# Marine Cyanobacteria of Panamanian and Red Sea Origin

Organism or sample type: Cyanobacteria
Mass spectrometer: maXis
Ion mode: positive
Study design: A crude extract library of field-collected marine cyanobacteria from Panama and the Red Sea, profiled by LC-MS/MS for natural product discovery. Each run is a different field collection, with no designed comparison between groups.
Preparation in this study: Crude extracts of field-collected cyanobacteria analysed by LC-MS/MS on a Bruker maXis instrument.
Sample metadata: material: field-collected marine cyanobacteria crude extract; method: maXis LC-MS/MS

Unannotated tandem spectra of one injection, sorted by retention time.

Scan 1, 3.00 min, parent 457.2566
- 455.197|334
- 413.262|352
- 383.862|383
- 350.138|359
- 330.652|352
- 316.204|365
- 273.059|383
- 244.090|519
- 243.084|1242
- 241.122|1446
- 240.121|9999
- 239.086|1131
- 237.108|253
- 233.026|420
- 197.115|315

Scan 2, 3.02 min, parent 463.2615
- 463.255|481
- 274.173|251
- 261.086|336
- 247.136|507
- 247.045|422
- 245.090|297
- 244.088|1226
- 243.084|9999
- 242.067|382
- 241.123|455
- 240.120|870
- 240.072|1028
- 239.098|409
- 219.058|382
- 201.042|310
- 199.059|303
- 158.991|356
- 154.998|323
- 149.060|455
- 118.016|501
- 104.040|257
- 103.036|310

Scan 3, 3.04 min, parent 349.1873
- 349.183|9999
- 337.975|823
- 291.121|649
- 279.176|909
- 240.074|707
- 219.054|1227
- 199.022|1544
- 198.026|2179
- 194.057|895
- 192.979|548
- 189.031|895
- 162.993|837
- 158.995|1111
- 126.973|851

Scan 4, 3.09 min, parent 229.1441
- 229.142|9999
- 227.091|1209
- 214.948|484
- 189.049|410
- 188.053|641
- 185.953|620
- 161.961|757
- 142.930|673
- 137.041|610
- 125.033|610

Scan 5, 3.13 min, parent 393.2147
- 393.209|9999
- 391.269|624
- 357.187|364
- 326.014|491
- 295.153|297
- 279.159|334
- 270.083|453
- 223.093|565
- 205.129|595
- 202.050|438
- 197.078|283
- 194.129|550
- 192.092|431
- 183.168|424
- 167.033|602
- 151.024|632
- 150.025|1390
- 149.023|3056

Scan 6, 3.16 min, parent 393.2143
- 393.210|9999
- 391.278|577
- 354.194|958
- 347.113|577
- 322.076|801
- 213.072|643
- 211.091|722
- 209.114|748
- 209.026|801
- 205.129|1023
- 197.119|787
- 195.097|525
- 167.062|840
- 167.035|525
- 157.016|814
- 151.080|945
- 150.030|551
- 149.023|7963
- 143.076|787

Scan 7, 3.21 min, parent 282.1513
- 282.150|9999
- 265.247|665
- 264.138|1341
- 252.141|558
- 236.139|1009
- 236.107|606
- 225.150|606
- 210.132|534
- 210.095|736
- 194.095|1354
- 192.050|736
- 179.069|463
- 168.077|1378

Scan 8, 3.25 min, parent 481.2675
- 481.262|9999
- 478.246|444
- 464.258|481
- 373.870|422
- 308.956|422
- 304.061|459
- 292.111|348
- 273.057|1243
- 269.162|533
- 255.064|489
- 253.113|348
- 239.126|326
- 238.102|429
- 231.025|755
- 229.139|1229
- 203.989|1117
- 202.978|503
- 194.081|481
- 177.096|437
- 145.030|466
- 124.118|422
- 123.042|363

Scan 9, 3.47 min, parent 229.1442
- 229.142|9999
- 227.073|268
- 216.122|408
- 188.040|249
- 158.978|344
- 157.089|363
- 154.065|370
- 153.091|363
- 152.850|427
- 151.114|363
- 145.105|280
- 131.086|261
- 129.072|676
- 128.062|631
- 121.064|510
- 119.085|395
- 109.064|325
- 106.071|306
- 105.071|707
- 98.974|331

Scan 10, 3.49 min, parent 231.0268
- 231.024|9999
- 229.141|9062
- 229.057|493
- 211.129|843
- 211.069|460
- 201.087|510
- 198.148|476
- 193.122|376
- 179.108|877
- 160.066|518
- 158.977|409
- 132.960|493
- 121.067|510
- 119.088|334
- 109.064|510

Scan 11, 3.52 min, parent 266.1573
- 266.155|9999
- 258.135|251
- 249.145|444
- 249.058|339
- 248.144|2705
- 234.143|303
- 232.115|277
- 220.109|433
- 199.011|355
- 198.086|350
- 196.103|339
- 195.105|251
- 191.071|559
- 190.088|454
- 183.122|324
- 182.096|428
- 181.088|940
- 167.073|303
- 145.090|313
- 133.034|308
- 107.090|611
- 105.003|298

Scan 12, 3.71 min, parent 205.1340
- 205.132|9999
- 203.110|404
- 196.134|1222
- 193.971|542
- 178.120|5595
- 169.047|359
- 163.067|570
- 157.014|772
- 154.065|487
- 152.072|579
- 150.024|368
- 121.098|579
- 105.070|432
